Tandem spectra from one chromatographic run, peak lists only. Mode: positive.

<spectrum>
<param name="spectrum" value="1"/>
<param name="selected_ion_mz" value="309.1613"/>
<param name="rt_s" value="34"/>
<mz>104.1080 129.0280 145.0467 163.0392 173.0514 181.0506 220.0359 225.0771 226.0798 231.0668 232.0673 242.0596 243.0633 260.0705 263.0732 274.0445 275.0916 276.0969</mz>
<intensity>69 178 60 58 76 999 96 863 71 372 60 113 64 163 59 76 855 180</intensity>
</spectrum>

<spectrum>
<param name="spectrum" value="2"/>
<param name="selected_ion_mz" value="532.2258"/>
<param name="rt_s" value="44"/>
<mz>231.0650 237.0996 246.1132 265.0852 275.0917 276.0893 293.0719 319.0824 325.1065 328.0926 342.1112 351.0820 364.0827 473.1423 474.0877 474.1467 475.1380 532.2200</mz>
<intensity>85 55 66 200 106 55 75 102 94 62 82 117 54 999 59 351 58 76</intensity>
</spectrum>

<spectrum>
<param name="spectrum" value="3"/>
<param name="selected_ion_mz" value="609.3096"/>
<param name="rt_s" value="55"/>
<mz>89.0410 135.9539 147.0742 180.1073 287.0532 303.0480 304.0615 609.3093</mz>
<intensity>36 30 29 31 49 243 54 999</intensity>
</spectrum>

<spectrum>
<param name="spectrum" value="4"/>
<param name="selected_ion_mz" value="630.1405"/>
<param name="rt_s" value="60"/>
<mz>177.0110 201.0111 203.0239 219.0218 237.0325 261.0299 303.0506 304.0476 324.0255 325.0349 331.0993 377.0197 395.0341 396.0339 419.0325 485.0424 487.0853 503.0535</mz>
<intensity>55 64 86 179 103 57 999 155 117 232 901 251 143 61 154 127 79 133</intensity>
</spectrum>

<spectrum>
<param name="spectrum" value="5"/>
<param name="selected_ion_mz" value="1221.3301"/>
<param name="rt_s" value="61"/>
<mz>303.0497 304.0531 305.0542 465.1035 466.1028</mz>
<intensity>999 133 25 106 42</intensity>
</spectrum>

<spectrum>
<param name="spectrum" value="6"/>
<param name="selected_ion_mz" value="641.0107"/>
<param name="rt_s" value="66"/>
<mz>139.0900 230.0507 274.9351 337.2046 339.2272 393.9666 455.9958 518.0010 519.9985 522.0085 541.0153 541.9958 558.0225 582.0127 602.0215 603.0230 619.9573 637.9824</mz>
<intensity>54 51 57 55 64 55 89 113 79 65 66 55 51 103 999 279 60 81</intensity>
</spectrum>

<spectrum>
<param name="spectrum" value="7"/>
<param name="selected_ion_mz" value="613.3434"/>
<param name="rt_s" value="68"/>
<mz>127.0405 303.0515 304.0591 305.0548 337.2056 403.1960 610.3037 611.3249 613.3427</mz>
<intensity>28 248 40 22 52 23 23 27 999</intensity>
</spectrum>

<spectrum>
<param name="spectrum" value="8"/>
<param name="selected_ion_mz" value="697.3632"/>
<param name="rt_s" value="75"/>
<mz>271.0804 336.1741 344.1227 519.0115 622.0215 697.3599</mz>
<intensity>54 73 52 53 127 999</intensity>
</spectrum>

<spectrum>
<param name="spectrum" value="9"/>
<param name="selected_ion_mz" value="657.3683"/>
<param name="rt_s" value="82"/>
<mz>201.0583 323.0908 352.9589 602.0193 657.3686</mz>
<intensity>52 97 43 128 999</intensity>
</spectrum>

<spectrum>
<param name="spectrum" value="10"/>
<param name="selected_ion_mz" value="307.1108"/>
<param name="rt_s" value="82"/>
<mz>123.0481 136.0522 142.0673 146.0609 167.0629 188.0508 261.0473 261.1044 262.1041 263.1111 289.1995</mz>
<intensity>42 37 70 37 52 33 32 999 264 38 34</intensity>
</spectrum>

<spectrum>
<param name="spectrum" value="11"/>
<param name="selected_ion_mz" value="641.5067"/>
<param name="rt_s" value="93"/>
<mz>309.9581 330.9427 393.9727 394.9610 409.0516 453.9945 475.9842 538.0120 540.0028 559.0169 582.0077 602.0225 603.0259 617.9559 619.9582 622.0224 639.9719</mz>
<intensity>41 39 33 64 36 45 61 39 53 31 115 999 181 35 50 49 90</intensity>
</spectrum>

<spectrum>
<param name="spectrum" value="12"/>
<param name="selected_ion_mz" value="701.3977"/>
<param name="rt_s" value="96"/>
<mz>181.0535 337.2072 477.9862 510.9294 602.0307 622.0330 644.0133 644.9960 698.3707 701.3900</mz>
<intensity>68 60 69 61 60 142 209 57 53 999</intensity>
</spectrum>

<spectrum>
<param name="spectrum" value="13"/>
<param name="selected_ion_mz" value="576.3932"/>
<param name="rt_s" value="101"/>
<mz>112.0767 113.0825 187.1465 234.9854 249.0308 255.2114 277.0035 339.2152 381.0559 414.3321 494.1753 576.3889</mz>
<intensity>205 39 66 55 39 55 57 36 40 70 36 999</intensity>
</spectrum>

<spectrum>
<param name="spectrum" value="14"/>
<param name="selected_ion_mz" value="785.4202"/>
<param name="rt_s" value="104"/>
<mz>180.1041 475.1129 785.4126</mz>
<intensity>42 94 999</intensity>
</spectrum>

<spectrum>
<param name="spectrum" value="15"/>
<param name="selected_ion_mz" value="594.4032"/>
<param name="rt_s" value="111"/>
<mz>147.1192 149.0966 159.1197 161.1346 163.1136 255.2117 256.2149 273.2220 274.2256 435.2739 436.2784 547.3638 576.3885 577.3927 578.3940 594.3982</mz>
<intensity>42 46 28 104 23 506 113 73 22 231 70 30 999 391 87 136</intensity>
</spectrum>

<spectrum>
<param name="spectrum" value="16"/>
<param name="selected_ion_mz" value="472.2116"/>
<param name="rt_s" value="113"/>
<mz>110.0730 145.0473 178.0720 178.1001 184.1081 196.0719 196.1077 199.1813 210.9571 258.1252 258.9863 454.1937 472.2061</mz>
<intensity>131 64 55 382 139 53 999 54 55 49 52 69 110</intensity>
</spectrum>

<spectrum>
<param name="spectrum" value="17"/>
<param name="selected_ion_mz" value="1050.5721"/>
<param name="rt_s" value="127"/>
<mz>140.1105 327.1634 414.3489 622.0292 1032.5477 1048.3252</mz>
<intensity>886 394 409 999 551 399</intensity>
</spectrum>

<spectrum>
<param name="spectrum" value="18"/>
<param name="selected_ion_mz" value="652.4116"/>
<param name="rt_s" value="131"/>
<mz>135.0801 159.1147 161.1357 178.1234 179.1047 255.2126 273.2264 435.2747 545.3441 546.3494 574.3734 575.3765 592.3846 593.3865 594.3889 634.3901 635.3969 652.4031</mz>
<intensity>57 53 89 60 54 550 67 228 237 90 177 65 999 278 105 148 82 510</intensity>
</spectrum>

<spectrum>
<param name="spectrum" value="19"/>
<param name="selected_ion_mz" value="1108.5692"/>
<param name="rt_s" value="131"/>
<mz>255.2112 257.2330 273.2162 360.0896 472.3415 992.8575 1030.5311 1031.5210 1048.5253 1049.5259 1090.5186 1091.5409</mz>
<intensity>120 117 171 100 217 102 130 104 999 465 125 111</intensity>
</spectrum>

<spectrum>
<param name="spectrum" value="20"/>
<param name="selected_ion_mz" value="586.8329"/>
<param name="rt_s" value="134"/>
<mz>177.1149 195.1221 197.1617 217.1071 251.0776 261.1326 305.1533 349.1757 375.1978 383.0318 393.9870 413.9761 437.2397 438.2409 455.9890 475.9856 558.0151 559.0106</mz>
<intensity>65 124 60 67 57 121 87 84 76 60 58 78 69 63 178 142 999 92</intensity>
</spectrum>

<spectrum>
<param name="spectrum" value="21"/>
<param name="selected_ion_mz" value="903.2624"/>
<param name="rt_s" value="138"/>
<mz>129.0555 167.0382 177.0559 178.0653 217.0836 245.0837 246.0839 273.0791 285.1118 287.0567 288.0635 289.0610 291.0810 292.0903 369.1482 622.0320 900.4969 901.5095</mz>
<intensity>53 164 368 64 53 60 54 58 45 999 87 49 197 56 56 49 67 45</intensity>
</spectrum>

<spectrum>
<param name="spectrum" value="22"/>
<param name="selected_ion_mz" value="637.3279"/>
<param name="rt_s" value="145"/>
<mz>343.1655 344.1732 345.1749 469.2555 470.2615 512.2417 513.2368 576.3931 602.0175 634.3398 637.3217</mz>
<intensity>311 999 162 139 58 109 31 28 57 31 177</intensity>
</spectrum>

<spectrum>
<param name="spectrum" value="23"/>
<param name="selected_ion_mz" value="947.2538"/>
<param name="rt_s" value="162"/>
<mz>167.0724 207.0651 273.0437 301.0357 302.0412 303.0921 327.0474 337.0889 353.0329 423.0735 467.0709 479.0899 485.0661 507.0919 509.1089 621.1203 639.1329 640.1351</mz>
<intensity>56 265 50 284 57 51 53 60 80 97 58 49 109 80 60 127 999 295</intensity>
</spectrum>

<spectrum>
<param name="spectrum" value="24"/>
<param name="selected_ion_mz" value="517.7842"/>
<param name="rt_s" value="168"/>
<mz>85.0282 97.0296 114.0915 115.0399 127.0408 145.0510 147.1185 161.1335 163.0619 255.2120 256.2147 273.2225 398.3421 416.3521 417.3554 418.3587 435.2725</mz>
<intensity>34 49 25 49 69 107 22 93 30 146 38 80 54 999 297 43 25</intensity>
</spectrum>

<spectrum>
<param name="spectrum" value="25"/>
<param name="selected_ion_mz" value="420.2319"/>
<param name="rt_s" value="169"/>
<mz>126.0915 130.0660 161.1344 235.1261 236.1319 274.2244 295.1448 296.1485 399.3427 417.3557 418.3578</mz>
<intensity>28 20 26 38 36 31 999 183 31 120 56</intensity>
</spectrum>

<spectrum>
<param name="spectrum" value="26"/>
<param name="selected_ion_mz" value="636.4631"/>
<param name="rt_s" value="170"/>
<mz>149.0968 161.1343 163.1127 255.2120 256.2145 273.2217 343.1292 435.2748 436.2775 510.2224 547.3625 548.3662 558.3801 576.3881 577.3924 578.3956 618.3982 619.4003</mz>
<intensity>120 88 67 538 102 112 35 348 84 77 194 61 93 999 382 84 116 44</intensity>
</spectrum>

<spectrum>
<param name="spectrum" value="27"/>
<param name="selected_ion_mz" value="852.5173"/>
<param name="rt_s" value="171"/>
<mz>147.0407 187.1530 215.1085 260.1280 337.2062 340.1213 609.1553 622.0242 849.1638 850.4932 852.5098</mz>
<intensity>7 6 6 7 6 5 6 8 5 6 999</intensity>
</spectrum>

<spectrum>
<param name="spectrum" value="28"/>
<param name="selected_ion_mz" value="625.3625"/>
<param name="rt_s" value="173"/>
<mz>344.1725 393.9698 415.9728 455.9887 468.2491 469.2538 475.9942 477.9894 540.0056 541.0091 558.0164 593.3340 622.0289 623.0314</mz>
<intensity>35 31 20 30 80 24 31 52 130 36 40 47 999 311</intensity>
</spectrum>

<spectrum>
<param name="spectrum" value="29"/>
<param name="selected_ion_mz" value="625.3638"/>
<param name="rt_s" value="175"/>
<mz>393.9702 413.9784 415.9729 455.9850 468.2497 475.9930 477.9887 540.0058 541.0107 558.0164 593.3300 622.0290 623.0312</mz>
<intensity>32 21 26 25 48 34 55 137 36 48 29 999 319</intensity>
</spectrum>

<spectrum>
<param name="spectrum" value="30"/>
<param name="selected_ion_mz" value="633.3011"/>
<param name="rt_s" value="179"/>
<mz>345.1815 357.1503 383.1278 384.1195 401.1374 402.1412 403.1507 424.1592 470.2610 471.2641 508.2080 509.2161 510.2156 526.2222 595.3465 596.3549 622.0333 633.2965</mz>
<intensity>135 37 314 41 949 186 58 76 152 120 999 295 52 85 188 81 105 364</intensity>
</spectrum>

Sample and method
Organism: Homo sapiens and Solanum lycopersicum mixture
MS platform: maXis
This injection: serum percent: 0; material: mixture of human serum (NIST SRM 1950), human fecal extracts and tomato seedling extract; extract: 70/30 methanol/water, SPE Oasis HLB
Study: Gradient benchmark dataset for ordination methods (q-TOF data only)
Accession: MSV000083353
